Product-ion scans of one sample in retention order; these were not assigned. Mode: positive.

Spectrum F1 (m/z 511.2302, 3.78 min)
96.972:7 120.079:7 194.944:6 196.913:8 267.107:100 268.114:18 270.080:6 298.080:7 301.091:7 319.096:8 323.086:6 364.078:6 395.103:10 430.483:6 444.478:6 456.057:7 470.535:7 509.013:8

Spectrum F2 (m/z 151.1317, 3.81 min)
91.053:9 93.071:8 99.009:8 100.992:5 105.060:6 106.068:6 107.077:7 110.008:6 120.082:12 124.015:9 132.004:14 134.096:31 134.124:6 135.104:100 136.108:10 136.139:7 148.111:5 151.130:11

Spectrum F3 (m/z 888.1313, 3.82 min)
153.054:14 267.110:64 268.113:13 269.204:12 273.176:11 425.522:12 535.348:16 599.965:12 622.033:13 628.407:13 644.006:100 645.017:25 648.602:15 733.412:13 772.881:11 797.383:13 803.176:13 829.824:13

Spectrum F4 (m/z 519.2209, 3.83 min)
155.082:15 207.027:13 211.075:27 211.096:12 212.071:12 223.073:23 240.100:15 338.154:15 344.009:18 365.151:18 381.915:15 394.173:24 395.176:20 396.905:12 416.120:16 440.033:13 498.481:14 519.223:100

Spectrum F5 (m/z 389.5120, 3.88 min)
130.094:71 183.936:77 191.002:83 212.010:83 214.962:67 233.981:69 243.939:64 289.942:68 305.228:84 334.107:89 335.010:77 339.007:87 342.968:71 351.964:79 358.013:100 364.998:85 369.001:83 373.964:80

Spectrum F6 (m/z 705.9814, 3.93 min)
179.910:12 283.955:15 324.988:19 368.966:13 415.964:15 533.176:17 536.969:13 562.006:11 582.039:12 602.111:11 611.460:14 637.971:15 640.991:16 644.006:100 645.003:30 670.703:11 677.964:14 679.986:14

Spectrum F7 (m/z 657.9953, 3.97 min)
186.963:28 429.864:29 431.008:42 446.982:47 463.919:36 477.986:29 503.854:42 528.586:40 536.163:30 546.917:30 564.079:39 583.380:34 607.902:43 618.518:42 622.057:32 641.008:100 641.502:49 651.042:34

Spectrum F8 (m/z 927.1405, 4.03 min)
306.120:100 307.122:23 357.896:9 388.991:11 418.889:9 434.274:9 437.981:8 585.487:10 593.707:10 603.964:9 605.177:9 617.330:9 617.959:10 644.000:35 734.933:9 746.796:9 806.999:9 878.102:11

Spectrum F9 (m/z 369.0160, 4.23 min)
100.970:34 114.913:36 147.117:36 199.969:36 247.924:37 276.976:42 287.909:38 320.004:34 324.214:34 333.991:43 334.657:48 338.992:36 341.930:42 347.992:42 348.088:34 349.005:100 355.007:34 361.247:37

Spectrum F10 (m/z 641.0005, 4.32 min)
125.991:13 266.988:11 269.936:13 309.968:19 313.049:11 425.900:12 462.921:11 465.103:11 470.816:13 518.009:16 539.995:12 541.012:12 593.145:11 593.959:12 595.175:11 602.020:72 603.007:15 641.001:100

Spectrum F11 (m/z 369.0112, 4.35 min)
137.104:72 171.957:50 201.936:58 228.058:86 242.043:50 243.945:54 250.917:67 254.924:53 271.939:57 289.861:61 297.366:55 309.986:57 320.844:50 329.138:71 341.235:68 344.780:58 349.001:57 353.957:100

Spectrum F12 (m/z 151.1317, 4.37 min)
45.929:5 93.070:6 94.065:5 106.066:4 107.068:5 117.058:7 118.064:4 120.078:19 122.059:6 123.024:6 123.092:3 129.018:4 132.006:14 134.096:46 135.103:100 136.109:9 151.130:41

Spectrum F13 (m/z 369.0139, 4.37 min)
183.987:67 225.048:58 243.945:67 247.937:53 276.979:67 297.988:53 328.998:56 330.011:67 330.986:52 339.010:100 339.995:58 342.659:70 349.002:52 352.103:55 353.201:53 355.957:52 358.012:94 359.023:53

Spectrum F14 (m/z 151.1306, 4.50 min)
91.051:6 106.064:7 107.075:5 110.008:10 110.975:5 120.081:18 122.098:6 128.052:7 132.001:9 133.088:5 134.097:38 134.939:5 135.103:100 136.108:22 137.104:5 148.116:7 149.112:4 151.130:33

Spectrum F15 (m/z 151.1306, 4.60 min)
92.056:4 93.062:3 103.054:3 107.068:3 108.082:5 110.015:4 117.071:3 120.080:11 121.086:4 122.096:4 124.072:4 132.002:8 134.097:27 135.104:100 136.109:23 138.094:3 148.109:3 151.130:18

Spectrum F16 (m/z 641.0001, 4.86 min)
227.965:11 287.109:11 295.201:11 296.907:11 313.007:18 321.953:11 342.980:12 465.941:11 486.824:13 515.089:13 539.995:11 582.002:12 582.996:16 592.733:11 602.026:37 603.055:15 617.993:14 641.001:100

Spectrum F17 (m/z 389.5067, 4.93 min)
120.979:66 161.052:67 178.931:61 185.947:68 244.097:60 245.945:60 247.931:74 262.907:61 270.915:62 310.996:65 312.884:100 329.005:75 331.003:62 349.002:61 354.410:62 360.011:72 369.012:64 377.951:75

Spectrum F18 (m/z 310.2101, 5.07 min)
116.979:8 120.084:8 150.128:8 166.019:9 178.985:10 187.988:14 215.940:12 229.989:13 231.101:8 233.087:13 250.177:100 251.183:9 252.903:8 258.860:9 265.031:13 265.106:11 280.874:12 310.209:11

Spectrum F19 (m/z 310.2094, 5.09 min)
134.939:9 151.147:7 152.058:9 177.052:10 201.862:7 207.024:13 226.112:9 235.154:9 238.106:11 248.134:8 249.092:8 250.176:100 251.186:16 266.127:11 283.177:11 287.268:12 293.218:14 305.131:7

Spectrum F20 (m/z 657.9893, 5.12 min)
141.961:46 285.954:46 299.970:54 302.962:43 367.435:44 437.386:57 484.977:51 491.468:46 537.482:40 552.109:48 558.450:56 581.996:44 583.423:44 592.835:61 602.009:51 617.993:44 626.039:53 640.997:100

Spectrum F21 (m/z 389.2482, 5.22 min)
100.972:61 149.023:99 178.985:71 190.966:71 229.923:62 255.114:57 287.987:79 290.013:67 325.893:74 329.240:73 335.666:59 339.997:63 349.005:84 349.151:86 359.253:60 360.003:67 369.013:59 389.250:100

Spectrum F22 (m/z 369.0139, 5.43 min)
204.973:62 267.102:61 287.980:70 294.934:64 295.954:70 305.135:62 319.981:64 321.007:83 328.961:58 330.997:68 338.997:100 345.191:58 345.394:75 347.112:72 349.008:59 352.401:61 355.953:90 358.007:80

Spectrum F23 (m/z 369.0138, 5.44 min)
138.022:39 210.919:35 231.955:38 247.924:36 285.913:35 302.962:40 319.323:51 320.997:46 322.210:38 326.102:39 327.995:41 333.707:39 336.801:36 337.002:36 338.997:100 341.244:36 346.079:40 349.010:37

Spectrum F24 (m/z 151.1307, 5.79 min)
91.057:4 95.086:5 105.056:8 106.065:3 115.054:5 120.080:19 121.089:5 132.007:6 132.085:4 134.095:25 135.104:100 135.131:5 135.856:2 136.105:17 136.139:3 137.111:7 149.116:2 151.131:21

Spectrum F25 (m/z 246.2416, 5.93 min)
102.089:9 115.058:7 120.995:7 122.986:6 129.013:9 134.978:8 147.006:7 160.885:8 162.979:6 172.092:8 180.027:8 182.181:8 192.131:6 197.092:7 217.030:6 228.230:8 237.115:7 246.241:100

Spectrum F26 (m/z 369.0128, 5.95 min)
141.902:57 191.960:54 192.946:50 203.069:68 265.917:51 271.930:54 297.991:64 328.991:58 331.008:51 333.965:55 339.652:52 349.001:74 351.927:51 353.959:58 358.007:100

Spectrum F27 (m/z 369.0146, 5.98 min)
117.063:76 210.919:88 213.924:80 223.939:100 232.982:79 238.008:79 287.953:82 301.931:76 313.955:78 317.090:80 328.669:100 338.015:83 338.967:82 343.378:87 349.002:84 351.961:88 354.433:86 355.952:91

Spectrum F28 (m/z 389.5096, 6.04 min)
149.024:77 163.010:96 170.002:88 225.965:74 248.994:96 281.138:85 288.997:88 328.002:78 329.110:72 329.988:100 330.957:81 333.947:70 348.033:84 348.990:77 351.009:80 351.800:71 353.011:68 368.913:70

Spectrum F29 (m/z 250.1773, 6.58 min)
134.990:10 152.958:8 153.022:8 157.898:8 164.952:7 170.057:9 176.909:15 185.104:8 190.930:11 193.995:9 197.973:8 214.131:14 219.939:8 228.910:11 230.880:10 234.962:7 235.094:10 250.176:100

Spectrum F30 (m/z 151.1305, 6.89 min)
104.073:2 106.067:3 109.104:2 115.058:2 117.071:2 118.064:2 120.081:9 121.021:3 121.079:4 122.062:2 132.005:2 132.078:2 133.098:2 134.096:27 135.104:100 136.108:9 137.114:2 151.131:15

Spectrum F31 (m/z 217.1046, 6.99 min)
92.902:13 134.078:7 151.931:9 165.003:12 173.036:8 174.995:14 177.004:14 197.053:10 200.090:13 203.060:10 217.104:100

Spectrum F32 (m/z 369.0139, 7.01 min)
164.957:62 189.029:53 244.997:48 245.034:52 266.988:48 268.959:54 286.145:56 288.345:62 301.979:52 307.954:49 310.214:47 329.951:46 330.002:57 333.831:50 334.937:47 338.998:100 349.001:91 358.003:61

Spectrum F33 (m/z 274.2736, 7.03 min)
104.069:9 106.088:11 115.056:7 137.011:7 144.056:7 156.951:7 184.947:8 185.047:7 192.092:9 210.945:15 213.244:7 214.918:8 231.050:7 232.926:13 233.032:9 255.967:10 272.220:7 274.273:100

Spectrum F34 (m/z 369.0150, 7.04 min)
175.145:74 185.944:66 228.967:63 250.060:73 262.126:66 263.062:72 288.933:64 292.943:62 307.926:93 311.990:62 319.074:77 322.014:71 328.947:67 335.965:67 339.000:67 339.087:60 349.003:74 349.099:100

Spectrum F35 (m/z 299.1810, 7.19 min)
128.957:8 147.076:8 148.075:20 198.941:11 214.912:9 236.971:9 252.081:8 255.114:9 257.247:8 268.102:12 270.948:11 274.982:8 275.269:12 276.264:8 277.102:13 282.903:13 284.921:13 299.182:100

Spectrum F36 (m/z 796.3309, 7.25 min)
184.072:10 289.932:11 306.039:10 408.933:9 409.161:100 410.158:40 410.198:10 411.166:9 412.171:13 432.683:11 469.483:10 573.144:9 606.922:9 623.037:9 660.435:11 698.051:11 709.927:9 731.938:9

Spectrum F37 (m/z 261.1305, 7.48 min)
101.952:8 107.083:11 117.056:10 146.992:7 154.933:9 154.963:9 157.905:7 179.961:9 184.090:7 188.914:7 193.931:9 194.925:8 226.175:9 236.004:11 240.952:8 258.934:9 259.164:7 261.130:100

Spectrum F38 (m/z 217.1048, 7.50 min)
112.988:14 115.052:10 122.956:9 130.917:7 136.851:8 147.079:11 157.108:13 164.153:9 168.116:11 176.986:10 181.073:9 186.132:12 188.127:11 192.910:9 192.998:7 196.088:11 201.080:9 217.103:100

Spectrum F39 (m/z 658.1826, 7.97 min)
134.997:5 288.957:6 335.969:5 418.914:6 459.361:6 557.162:35 558.163:21 560.182:5 570.184:5 572.167:5 602.039:6 614.176:13 615.176:7 616.173:100 616.273:7 617.173:65 637.274:5 656.171:10

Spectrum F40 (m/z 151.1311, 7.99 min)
93.071:5 95.048:3 103.056:3 105.066:3 106.067:6 107.066:3 115.052:3 119.078:3 120.081:8 121.080:4 133.006:4 134.041:3 134.095:59 135.104:100 136.107:22 149.098:3 149.118:3 151.131:44

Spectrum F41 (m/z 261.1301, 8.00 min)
128.102:3 141.069:6 145.017:6 150.114:9 160.991:6 195.999:6 197.006:7 203.139:15 204.148:5 205.147:5 218.907:5 219.114:4 221.155:9 222.182:8 233.990:7 236.885:8 244.123:6 261.131:100

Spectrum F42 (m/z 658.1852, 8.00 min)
437.195:4 498.151:3 543.143:2 556.172:2 557.162:27 558.160:12 559.173:3 614.175:6 616.176:100 617.176:44 617.286:2 618.182:13 619.179:2 619.215:2 635.185:3

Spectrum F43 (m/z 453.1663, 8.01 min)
145.106:6 227.947:8 228.089:6 240.983:6 251.948:6 267.861:6 296.890:9 308.146:8 313.194:7 318.947:6 330.867:8 331.222:11 374.007:6 400.143:6 414.012:6 418.319:7 448.073:6 453.166:100

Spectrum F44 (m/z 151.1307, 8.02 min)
92.058:2 105.056:3 106.070:5 115.047:3 118.064:3 119.072:2 120.081:12 121.091:2 122.096:3 124.075:3 131.997:3 132.085:3 134.097:41 134.858:2 135.104:100 136.107:8 138.092:3 151.130:31

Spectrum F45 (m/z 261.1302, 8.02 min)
158.927:14 161.059:15 173.013:13 178.995:12 181.060:10 187.062:6 191.120:15 193.042:10 197.979:12 203.140:13 213.064:10 222.182:12 223.025:10 231.156:16 245.109:14 259.107:11 259.276:8 261.132:100

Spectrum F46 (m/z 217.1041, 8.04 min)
115.052:7 128.991:21 130.987:9 144.075:11 146.912:9 174.989:10 183.017:8 185.088:5 189.963:13 190.073:14 215.122:13 217.104:100

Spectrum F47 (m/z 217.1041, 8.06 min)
134.890:6 151.108:10 156.000:12 175.005:8 187.124:7 191.057:6 194.944:5 201.049:13 215.122:7 217.102:100

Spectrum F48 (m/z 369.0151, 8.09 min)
229.920:47 269.930:60 271.930:54 279.978:59 291.921:47 297.981:72 313.941:57 322.918:51 323.187:50 327.188:64 328.064:51 337.073:99 339.000:53 345.087:51 346.071:100 355.142:50 357.076:58 358.013:73

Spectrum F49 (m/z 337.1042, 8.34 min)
163.119:5 189.021:7 198.929:6 199.011:6 213.014:8 233.850:8 245.886:6 246.923:6 257.185:6 265.135:6 266.137:5 275.937:6 293.123:7 313.201:8 313.835:6 317.059:8 319.217:6 337.103:100

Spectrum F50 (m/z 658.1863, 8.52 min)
178.128:14 185.064:13 279.126:15 291.146:15 391.902:21 421.876:14 527.809:16 557.156:22 558.162:37 569.310:14 576.465:14 581.608:14 591.576:14 602.727:13 616.175:100 617.170:44 618.186:20 621.000:14

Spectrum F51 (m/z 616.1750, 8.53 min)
301.160:4 309.864:4 381.970:5 483.116:5 498.150:9 543.148:4 545.154:4 555.172:5 556.177:8 557.026:4 557.161:84 558.163:29 559.167:7 595.173:5 602.903:4 614.067:4 614.169:11 616.175:100

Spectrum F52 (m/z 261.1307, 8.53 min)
156.919:11 169.919:7 173.983:12 177.139:8 179.967:10 180.950:10 184.947:8 194.927:10 196.010:10 200.936:8 203.137:7 222.188:6 230.935:10 231.900:9 238.994:6 259.171:16 259.276:8 261.131:100

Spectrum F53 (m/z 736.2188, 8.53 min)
216.927:20 571.163:20 629.870:23 631.185:22 632.177:47 640.170:18 645.019:52 656.187:19 658.187:100 659.184:23 675.166:21 699.224:21 710.150:22 718.202:52 719.211:46 734.106:21 734.583:20 736.219:24

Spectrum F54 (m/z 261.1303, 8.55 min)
118.939:9 143.993:7 146.929:8 176.991:9 177.932:6 197.962:11 199.941:7 203.145:6 206.901:6 211.101:7 221.038:4 234.993:6 238.942:7 256.952:5 259.171:5 261.130:100

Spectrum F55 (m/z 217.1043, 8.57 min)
101.948:7 142.073:10 152.948:11 174.978:11 176.933:6 196.855:6 199.008:13 202.952:8 214.901:12 215.096:5 217.105:100

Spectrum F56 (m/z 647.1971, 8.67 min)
135.004:11 236.154:7 335.261:7 390.901:9 432.671:8 487.821:9 555.156:13 557.181:9 568.123:10 592.136:11 595.620:8 603.143:11 606.735:7 609.936:10 614.143:8 631.172:9 644.011:100 645.016:29

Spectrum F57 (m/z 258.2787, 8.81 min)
109.077:29 134.923:25 152.997:20 153.976:26 190.098:37 194.936:29 214.079:23 218.972:21 234.932:26 239.145:16 240.868:33 256.263:18 256.298:29 258.276:100

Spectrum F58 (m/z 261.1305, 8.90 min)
121.894:9 143.881:11 149.084:13 162.903:10 164.993:10 171.120:10 180.910:15 198.921:11 199.952:11 203.145:10 226.133:8 235.075:8 255.181:10 258.274:8 259.283:8 261.130:100

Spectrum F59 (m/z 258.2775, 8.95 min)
108.086:41 132.889:58 169.098:56 169.919:40 174.987:59 215.146:53 217.080:40 234.950:56 241.963:72 251.987:49 256.263:57 258.279:100

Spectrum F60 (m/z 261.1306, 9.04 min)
95.034:6 160.994:5 198.955:8 203.144:5 216.848:6 220.935:8 223.088:5 226.924:6 254.952:10 258.278:6 259.285:7 261.132:100

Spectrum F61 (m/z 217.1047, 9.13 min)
97.992:9 101.000:6 133.965:4 174.127:5 175.119:11 176.964:6 193.005:8 198.183:7 204.094:11 217.105:100

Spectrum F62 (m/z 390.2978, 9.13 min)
155.017:14 156.949:14 199.044:17 232.932:15 234.932:14 242.087:15 246.976:13 290.970:14 315.894:16 320.986:19 331.950:14 347.187:14 349.010:41 349.065:14 353.976:14 360.004:26 365.032:13 390.300:100

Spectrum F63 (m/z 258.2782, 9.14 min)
100.946:9 115.041:9 121.104:12 140.915:13 159.143:14 160.046:11 167.021:9 187.007:6 207.041:10 208.125:12 218.937:14 219.214:7 233.905:7 234.944:8 240.260:6 256.262:13 258.277:100

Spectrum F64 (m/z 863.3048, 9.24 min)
158.960:12 242.287:45 243.287:12 312.989:14 349.055:11 540.021:9 559.010:11 563.928:10 617.064:9 622.027:100 623.023:15 623.204:9 643.984:16 715.878:11 766.758:15 788.658:10 792.883:14 801.869:11

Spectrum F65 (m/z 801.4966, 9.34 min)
98.980:9 134.997:9 178.081:7 179.043:7 184.073:13 205.156:8 270.980:7 369.196:7 411.013:7 430.930:8 460.881:8 555.031:7 631.849:7 644.023:8 731.991:7 755.967:11 757.867:9 801.494:100

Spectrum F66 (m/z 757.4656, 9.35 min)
223.088:8 252.088:6 280.955:8 298.882:11 366.894:6 390.842:6 445.805:7 513.816:6 551.011:6 578.823:6 606.731:6 633.130:6 645.352:6 674.957:6 695.960:6 728.012:9 738.780:8 757.466:100

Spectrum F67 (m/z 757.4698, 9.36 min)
226.945:6 234.773:6 308.992:6 328.125:6 387.803:8 406.831:8 409.159:7 450.878:7 492.430:7 499.931:8 556.753:7 591.324:6 622.039:6 661.039:6 664.907:7 696.863:6 714.910:7 757.469:100

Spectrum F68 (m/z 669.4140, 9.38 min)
175.095:5 176.983:6 238.874:5 292.918:5 303.146:5 350.875:5 368.875:5 369.877:4 421.190:5 440.914:5 491.569:5 562.880:5 583.827:4 622.010:7 628.222:5 629.914:4 630.188:8 669.415:100

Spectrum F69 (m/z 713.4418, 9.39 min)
185.074:8 226.960:10 270.974:8 310.046:11 371.164:7 412.980:7 515.853:8 538.886:7 563.895:7 565.806:8 620.395:8 639.783:9 642.973:7 644.005:14 674.197:10 679.048:7 711.710:8 713.441:100

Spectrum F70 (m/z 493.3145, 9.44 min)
97.992:6 217.103:6 240.279:7 243.126:6 281.138:6 298.937:6 334.013:6 337.294:5 345.827:7 381.190:6 389.977:6 402.224:7 421.182:6 451.136:7 457.759:6 459.114:6 463.045:8 493.311:100

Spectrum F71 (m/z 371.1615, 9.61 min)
109.101:22 138.989:13 224.201:14 228.197:12 246.920:20 251.923:12 269.910:12 271.935:13 274.929:14 336.289:12 338.754:12 339.003:20 339.997:12 341.198:12 348.998:13 352.314:12 353.905:11 371.159:100

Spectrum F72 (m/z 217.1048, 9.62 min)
98.976:8 109.977:4 121.102:9 168.116:11 175.134:7 182.974:7 193.001:9 197.017:8 214.122:5 217.103:100

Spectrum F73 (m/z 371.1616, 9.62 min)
191.955:11 193.161:14 225.954:11 226.217:11 243.938:12 255.967:11 267.835:11 290.298:12 310.190:12 310.989:14 311.941:12 318.045:12 335.293:35 338.846:12 338.988:14 339.997:22 351.965:22 371.162:100

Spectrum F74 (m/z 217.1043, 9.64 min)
105.070:6 128.002:7 129.070:10 173.131:7 174.992:4 181.121:8 189.131:4 199.092:6 201.888:5 217.104:100

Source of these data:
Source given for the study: mixed oral bacterial isolates
Acquired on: maXis
Sample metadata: material: biofilm extract
Project: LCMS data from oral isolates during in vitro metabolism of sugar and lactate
